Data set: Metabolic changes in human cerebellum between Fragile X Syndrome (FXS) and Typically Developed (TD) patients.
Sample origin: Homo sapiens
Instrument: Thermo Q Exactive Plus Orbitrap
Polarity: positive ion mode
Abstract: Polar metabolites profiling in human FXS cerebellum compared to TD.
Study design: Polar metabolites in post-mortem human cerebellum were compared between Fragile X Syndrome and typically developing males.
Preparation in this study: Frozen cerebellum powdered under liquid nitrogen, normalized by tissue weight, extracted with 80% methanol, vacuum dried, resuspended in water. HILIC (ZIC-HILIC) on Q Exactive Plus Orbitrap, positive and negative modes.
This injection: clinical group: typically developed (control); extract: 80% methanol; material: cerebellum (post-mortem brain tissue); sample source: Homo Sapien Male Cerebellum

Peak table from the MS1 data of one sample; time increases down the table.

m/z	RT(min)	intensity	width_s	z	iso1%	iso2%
185.117	12.66	2.8e4	10	-	-	-
180.102	12.69	3.4e4	15	-	-	-
202.144	12.69	2.9e4	17	-	-	-
158.922	12.71	3.2e4	16	-	-	-
244.191	12.71	2.9e4	23	-	-	-
725.192	12.73	8.5e4	6	-	-	-
124.087	12.73	5.2e4	67	-	-	-
612.695	12.76	5.0e4	15	-	-	-
214.971	12.76	4.4e4	23	-	-	-
660.133	12.76	4.1e4	12	-	-	-
358.233	12.76	3.3e4	17	-	-	-
659.747	12.78	1.7e5	22	-	-	-
212.105	12.78	5.3e4	7	-	-	-
120.066	12.78	3.3e4	7	-	-	-
256.916	12.78	2.8e4	9	-	-	-
366.040	12.81	5.6e4	10	-	-	-
382.014	12.81	3.8e4	7	-	-	-
685.203	12.81	3.6e4	36	-	-	-
154.086	12.81	3.3e4	9	-	-	-
130.050	12.81	3.3e4	6	-	-	-
779.518	12.83	2.1e5	29	-	-	-
714.392	12.83	1.5e5	17	-	-	-
857.368	12.83	9.6e4	17	-	-	-
360.032	12.83	8.9e4	12	-	-	-
612.766	12.83	7.6e4	13	-	-	-
715.059	12.86	1.8e5	15	-	-	-
659.593	12.86	1.1e5	13	-	-	-
304.066	12.86	8.1e4	9	-	-	-
779.973	12.86	7.5e4	19	-	-	-
175.110	12.88	1.5e5	17	-	-	-
857.469	12.88	9.1e4	22	-	-	-
159.986	12.88	2.9e4	15	-	-	-
158.093	12.90	1.6e5	20	-	-	-
779.336	12.90	1.5e5	26	-	-	-
857.269	12.90	9.6e4	17	-	-	-
711.864	12.90	5.9e4	10	-	-	-
179.090	12.90	5.2e4	17	-	-	-
178.123	12.90	4.6e4	197	-	-	-
206.083	12.90	3.3e4	12	-	-	-
779.700	12.93	2.4e5	20	-	-	-
